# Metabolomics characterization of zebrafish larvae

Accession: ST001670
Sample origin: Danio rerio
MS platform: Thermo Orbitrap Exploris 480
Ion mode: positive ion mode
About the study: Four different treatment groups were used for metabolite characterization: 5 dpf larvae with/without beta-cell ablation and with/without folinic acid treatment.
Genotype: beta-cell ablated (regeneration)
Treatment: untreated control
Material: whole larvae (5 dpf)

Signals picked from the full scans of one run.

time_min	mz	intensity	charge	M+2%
6.39	258.124	5.2e5	1	-
6.39	245.092	3.6e5	1	-
6.39	276.070	2.8e5	-	-
6.39	283.129	1.7e5	-	-
6.39	159.092	8.8e4	-	-
6.39	227.070	7.7e4	-	-
6.40	226.098	7.9e5	-	-
6.40	229.111	4.8e5	-	-
6.40	345.192	1.7e5	-	-
6.40	318.227	1.3e5	-	-
6.40	359.229	1.1e5	-	-
6.40	429.100	8.9e4	-	-
6.40	307.096	8.8e4	-	-
6.41	247.094	7.2e5	-	-
6.41	237.123	3.0e5	1	-
6.41	429.271	2.3e5	1	-
6.41	299.104	1.8e5	-	-
6.41	186.039	1.8e5	-	-
6.41	321.086	8.4e4	-	-
6.42	156.152	2.9e5	-	-
6.42	328.134	1.7e5	-	-
6.42	162.046	1.5e5	-	-
6.42	274.238	1.4e5	-	-
6.42	167.011	1.3e5	-	-
6.42	288.142	1.2e5	-	-
6.43	306.152	1.2e5	-	-
6.44	259.086	5.9e5	1	5
6.44	204.196	1.1e5	-	-
6.44	86.096	9.6e4	-	-
6.44	304.082	7.9e4	-	-
6.45	214.163	3.1e5	-	-
6.45	302.196	1.9e5	-	-
6.45	227.064	1.8e5	-	-
6.45	404.145	1.2e5	-	-
6.45	153.139	1.0e5	-	-
6.46	136.062	4.3e5	-	-
6.46	209.104	1.4e5	-	-
6.46	228.123	1.1e5	-	-
6.46	247.167	9.6e4	-	-
6.46	775.472	8.1e4	-	-
6.48	252.073	6.0e5	1	-
6.48	307.044	3.2e5	1	-
6.48	252.109	2.8e5	-	-
6.48	312.061	2.4e5	-	-
6.48	159.146	1.5e5	-	-
6.48	274.055	1.5e5	-	-
6.48	186.058	1.4e5	-	-
6.48	85.076	1.4e5	-	-
6.48	474.198	9.0e4	-	-
6.48	316.049	8.3e4	-	-
6.48	206.067	8.3e4	-	-
6.49	302.150	7.5e5	1	-
6.49	244.108	7.1e5	1	-
6.49	220.087	5.1e5	-	-
6.49	198.105	4.3e5	-	-
6.49	300.075	3.0e5	-	-
6.49	305.092	2.3e5	-	-
6.49	300.116	1.7e5	-	-
6.49	227.043	1.7e5	-	-
6.49	234.062	1.4e5	-	-
6.49	145.047	1.4e5	-	-
6.49	172.060	1.2e5	-	-
6.49	130.050	1.1e5	-	-
6.49	268.089	1.1e5	-	-
6.49	273.102	1.0e5	-	-
6.49	234.145	9.5e4	-	-
6.49	303.228	8.6e4	-	-
6.50	348.104	7.2e5	1	-
6.50	278.093	3.7e5	-	-
6.50	246.145	2.1e5	-	-
6.50	187.108	1.9e5	-	-
6.50	367.143	1.1e5	-	-
6.51	244.129	1.5e5	-	-
6.51	294.145	9.8e4	-	-
6.51	124.087	8.0e4	-	-
6.52	314.161	3.9e5	1	-
6.52	442.120	1.6e5	-	-
6.52	149.628	1.3e5	-	-
6.52	270.092	1.3e5	-	-
6.52	447.136	1.1e5	-	-
6.52	425.155	1.0e5	-	-
6.52	379.147	9.0e4	-	-
6.53	152.048	1.8e5	-	-
6.53	420.138	1.7e5	-	-
6.53	255.097	1.0e5	-	-
6.53	300.181	8.5e4	-	-
6.53	192.160	8.2e4	-	-
6.53	135.030	7.8e4	-	-
6.56	82.053	3.4e5	-	-
6.56	177.123	1.2e5	-	-
6.56	761.456	9.7e4	1	-
6.56	262.130	8.5e4	-	-
6.57	153.054	6.5e5	1	-
6.57	162.059	5.5e5	-	-
6.57	186.112	4.4e5	1	-
6.57	219.134	2.6e5	-	-
6.57	265.075	2.5e5	1	-
6.57	210.110	2.1e5	-	-
6.57	163.109	1.7e5	-	-
6.57	760.223	1.5e5	-	-
6.57	153.041	1.2e5	-	-
6.57	175.036	1.2e5	-	-
6.57	122.081	1.1e5	-	-
6.57	268.128	1.0e5	-	-
6.57	196.021	9.5e4	-	-
6.57	637.189	8.5e4	-	-
6.57	394.197	8.1e4	-	-
6.57	295.103	8.0e4	-	-
6.58	168.052	3.5e5	-	-
6.58	387.112	3.2e5	1	-
6.58	194.118	2.5e5	-	-
6.58	197.115	2.0e5	-	-
6.58	655.183	1.7e5	1	-
6.58	279.180	1.5e5	-	-
6.58	129.066	1.2e5	-	-
6.58	341.062	8.3e4	-	-
6.58	240.157	7.9e4	-	-
6.59	357.177	2.7e5	1	-
6.59	273.121	2.2e5	-	-
6.59	283.129	1.1e5	-	-
6.59	526.153	1.0e5	-	-
6.60	244.154	4.9e5	1	-
6.60	200.197	1.4e5	-	-
6.60	343.086	1.0e5	-	-
6.60	192.138	9.9e4	-	-
6.60	374.254	7.9e4	-	-
6.61	154.138	3.3e5	-	-
6.61	235.108	2.1e5	-	-
6.61	218.081	1.5e5	-	-
6.61	275.124	7.8e4	-	-
6.62	356.147	5.9e5	1	-
6.62	345.102	4.3e5	1	-
6.62	411.125	4.3e5	1	15
6.62	202.034	3.3e5	-	-
6.62	178.123	1.1e5	-	-
6.62	170.129	9.5e4	-	-
6.62	308.146	8.0e4	-	-
6.63	526.175	2.9e5	1	-
6.63	213.187	2.3e5	-	-
6.63	306.049	1.8e5	-	-
6.65	402.130	7.8e5	1	-
6.65	282.156	7.0e5	1	-
6.65	88.076	2.6e5	-	-
6.65	314.208	2.5e5	1	-
6.65	289.176	1.3e5	-	-
6.65	339.373	8.6e4	-	-
6.65	249.061	8.3e4	-	-
6.66	228.080	7.7e5	1	-
6.66	156.040	2.4e5	-	-
6.66	72.081	2.3e5	-	-
6.66	238.106	2.2e5	-	-
6.66	170.060	1.6e5	-	-
6.66	218.128	1.3e5	-	-
6.66	194.092	9.1e4	-	-
6.66	200.105	8.8e4	-	-
6.67	296.149	4.1e5	1	-
6.67	146.060	3.1e5	1	-
6.67	346.055	2.6e5	-	-
6.67	206.094	1.7e5	-	-
6.67	144.081	1.3e5	-	-
6.67	194.067	1.0e5	-	-
6.67	175.086	7.7e4	-	-
6.68	220.083	4.5e5	1	-
6.68	158.084	3.6e5	-	-
6.68	239.090	3.2e5	-	-
6.68	157.076	2.9e5	-	-
6.68	160.037	2.4e5	-	-
6.68	307.144	2.3e5	-	-
6.68	221.092	1.9e5	-	-
6.68	219.076	1.7e5	-	-
6.68	277.053	1.5e5	-	-
6.68	130.065	1.2e5	-	-
6.68	198.062	1.2e5	-	-
6.68	227.079	1.1e5	-	-
6.68	160.076	9.9e4	-	-
6.68	282.057	9.2e4	-	-
6.68	409.186	8.4e4	-	-
6.69	497.163	5.6e5	1	-
6.69	475.180	2.6e5	1	-
6.69	359.125	1.9e5	-	-
6.69	261.072	8.8e4	-	-
6.70	278.047	1.5e5	-	-
6.70	262.119	1.2e5	-	-
6.70	174.112	1.2e5	-	-
6.70	330.060	1.0e5	-	-
6.71	178.134	4.2e5	-	-
6.71	403.172	1.7e5	-	-
6.71	103.054	1.6e5	-	-
6.71	716.206	1.4e5	-	-
6.71	274.176	1.1e5	-	-
6.71	248.077	8.0e4	-	-
6.72	261.079	7.5e5	-	-
6.72	252.073	3.0e5	-	-
6.72	167.083	2.2e5	-	-
6.72	77.091	1.9e5	-	-
6.72	430.162	1.3e5	1	-
6.72	441.136	1.1e5	-	-
6.72	190.086	1.1e5	-	-
6.72	181.060	1.0e5	-	-
6.72	107.049	9.1e4	-	-
6.74	176.113	5.1e5	-	-
6.74	149.060	3.7e5	1	-
6.74	72.081	2.8e5	-	-
6.74	95.115	2.0e5	-	-
6.74	89.107	1.9e5	-	-
6.74	239.113	1.7e5	-	-
6.74	131.049	1.6e5	-	-
6.74	301.096	1.1e5	-	-
6.75	519.220	4.4e5	1	-
6.75	89.620	1.8e5	-	-
6.75	379.149	1.5e5	-	-
6.75	541.202	1.4e5	1	-
6.75	503.161	9.9e4	-	-
6.75	269.124	7.9e4	-	-
6.76	256.090	6.5e5	1	8
6.76	504.171	2.6e5	-	-
6.76	116.071	1.7e5	-	-
6.76	255.111	1.6e5	-	-
6.76	487.178	1.2e5	-	-
6.76	352.184	8.1e4	-	-
6.76	269.035	7.7e4	-	-
6.77	136.087	6.7e5	1	-
6.77	266.075	6.7e5	1	-
6.77	112.051	5.9e5	-	-
6.77	278.096	3.9e5	-	-
6.77	330.202	2.8e5	1	-
6.77	282.049	2.5e5	-	-
6.77	119.055	1.9e5	-	-
6.77	499.200	1.5e5	-	-
6.77	274.055	1.5e5	-	-
6.77	224.092	1.4e5	-	-
6.77	233.150	1.2e5	-	-
6.77	294.070	1.0e5	-	-
6.77	210.050	1.0e5	-	-
6.77	450.245	8.4e4	-	-
6.77	251.137	8.1e4	-	-
6.77	358.095	8.1e4	-	-
6.78	204.044	5.2e5	-	-
6.78	259.086	2.6e5	-	-
6.78	408.180	1.3e5	-	-
6.78	176.139	1.3e5	-	-
6.78	405.122	1.0e5	-	-
6.78	214.092	8.9e4	-	-
6.79	273.048	3.1e5	-	-
6.79	175.119	2.9e5	-	-
6.79	276.181	2.3e5	1	-
6.79	176.066	1.5e5	-	-
6.79	296.124	1.3e5	-	-
6.79	326.193	1.2e5	-	-
6.79	345.187	1.1e5	-	-
6.79	318.106	9.7e4	-	-
6.79	173.128	9.2e4	-	-
6.79	461.261	9.2e4	-	-
6.79	190.993	7.9e4	-	-
6.80	139.119	6.5e5	-	-
6.80	270.120	6.1e5	1	-
6.80	257.075	5.7e5	-	-
6.80	255.119	2.3e5	-	-
6.80	272.099	2.2e5	-	-
6.80	416.261	1.5e5	-	-
6.80	366.187	1.4e5	-	-
6.80	342.170	1.4e5	-	-
6.80	235.050	1.3e5	-	-
6.80	359.229	1.1e5	-	-
6.80	267.095	1.0e5	-	-
6.80	278.086	9.5e4	-	-
6.80	237.048	9.0e4	-	-
6.80	324.110	8.8e4	-	-
6.81	256.104	5.5e5	1	-
6.81	126.066	2.6e5	-	-
6.81	211.069	2.5e5	1	-
6.81	203.086	8.9e4	-	-
6.81	528.397	8.7e4	-	-
6.81	220.087	8.3e4	-	-
6.81	138.116	8.2e4	-	-
6.83	189.087	3.0e5	-	-
6.83	453.194	8.2e4	1	-
6.84	227.086	2.3e5	-	-
6.84	198.105	1.4e5	-	-
6.85	369.123	3.2e5	1	-
6.85	142.620	2.0e5	-	-
6.85	450.106	1.4e5	-	-
6.85	290.135	1.2e5	-	-
6.86	275.160	7.4e5	1	-
6.86	428.124	5.3e5	1	-
6.86	284.233	4.6e5	1	-
6.86	347.117	2.7e5	1	-
6.86	242.075	1.1e5	-	-
6.86	205.104	1.0e5	-	-
6.86	282.134	9.2e4	-	-
6.86	180.102	8.7e4	-	-
6.86	212.197	8.4e4	-	-
6.87	280.090	2.6e5	-	-
6.87	241.082	1.9e5	-	-
6.87	413.141	1.2e5	-	-
6.87	169.036	9.7e4	-	-
6.87	147.115	9.3e4	-	-
6.87	292.053	8.4e4	-	-
6.88	133.061	6.7e5	-	-
6.88	149.080	5.1e5	-	-
6.88	389.203	4.7e5	1	-
6.88	219.134	2.6e5	1	-
6.88	172.097	9.1e4	-	-
6.89	100.112	6.8e5	-	-
6.89	189.123	4.9e5	-	-
6.89	203.139	4.6e5	1	-
6.89	306.081	4.3e5	-	-
6.89	186.112	1.7e5	-	-
6.89	317.230	1.6e5	-	-
6.89	199.144	1.0e5	-	-
6.89	322.055	1.0e5	-	-
6.89	327.071	8.9e4	-	-
6.89	140.037	7.8e4	-	-
6.91	311.098	3.0e5	-	-
6.91	288.112	1.8e5	-	-
6.91	228.129	9.5e4	-	-
6.91	477.238	9.0e4	-	-
6.92	224.092	1.5e5	-	-
6.92	175.071	1.1e5	-	-
6.93	87.100	5.8e5	-	-
6.93	475.276	2.9e5	1	-
6.93	140.002	2.4e5	-	-
6.93	204.028	1.6e5	-	-
6.93	357.114	1.5e5	-	-
6.93	461.261	1.4e5	-	-
6.93	167.069	1.4e5	-	-
6.93	199.001	1.4e5	-	-
6.94	164.057	7.6e5	-	-
6.94	316.161	2.5e5	-	-
6.94	142.035	2.2e5	-	-
6.94	498.243	2.0e5	-	-
6.94	158.129	1.8e5	-	-
6.94	374.229	1.8e5	-	-
6.94	385.183	1.7e5	-	-
6.94	242.051	1.5e5	-	-
6.94	224.125	1.5e5	-	-
6.94	307.176	1.3e5	-	-
6.94	92.110	1.2e5	-	-
6.94	894.982	1.2e5	-	-
6.94	176.074	1.2e5	-	-
6.94	146.165	9.5e4	-	-
6.94	120.066	9.4e4	-	-
6.94	83.086	9.0e4	-	-
6.95	256.141	3.4e5	-	-
6.95	574.287	2.2e5	1	-
6.95	167.048	2.1e5	-	-
6.95	363.153	2.0e5	-	-
6.95	334.128	1.4e5	-	-
6.95	385.135	1.4e5	-	-
6.95	351.151	1.3e5	-	-
6.96	417.151	2.1e5	-	-
6.96	395.167	1.4e5	-	-
6.96	439.134	7.7e4	-	-
6.97	179.064	1.3e5	-	-
6.97	130.086	1.2e5	-	-
6.97	95.060	1.1e5	-	-
6.98	437.189	5.0e5	-	-
6.98	280.078	2.3e5	-	-
6.98	244.093	2.1e5	-	-
6.98	216.080	2.1e5	-	-
6.98	296.056	1.1e5	-	-
6.98	427.156	1.1e5	-	-
6.98	378.136	8.1e4	-	-
7.00	276.071	6.2e5	-	-
7.00	278.065	5.5e5	-	-
7.00	196.083	3.8e5	-	-
7.00	82.053	3.8e5	-	-
7.00	501.194	3.3e5	-	-
7.00	241.106	2.7e5	-	-
7.00	210.062	2.6e5	-	-
7.00	260.076	2.3e5	-	-
7.00	222.099	2.1e5	-	-
7.00	417.136	2.0e5	-	-
7.00	292.044	1.6e5	-	-
7.00	148.043	1.5e5	-	-
7.00	102.055	1.3e5	-	-
7.00	253.078	1.3e5	-	-
7.00	335.218	1.2e5	-	-
7.00	158.012	1.1e5	-	-
7.00	459.158	1.1e5	-	-
7.01	118.080	7.4e5	-	-
7.01	156.072	6.3e5	-	-
7.01	247.058	4.8e5	-	-
7.01	116.107	4.2e5	-	-
7.01	208.047	4.1e5	-	-
7.01	181.028	3.9e5	-	-
7.01	194.067	2.1e5	-	-
7.01	151.058	1.6e5	-	-
7.01	242.186	1.5e5	-	-
7.01	403.140	1.2e5	-	-
7.01	204.086	1.1e5	-	-
7.01	158.117	1.1e5	-	-
7.01	247.176	8.4e4	-	-
7.02	379.170	1.6e5	-	-
7.02	106.049	9.4e4	-	-
7.03	183.062	1.9e5	-	-
7.03	141.072	8.2e4	-	-
7.04	233.186	4.3e5	-	-
7.04	273.121	3.6e5	-	-
7.04	450.133	1.8e5	-	-
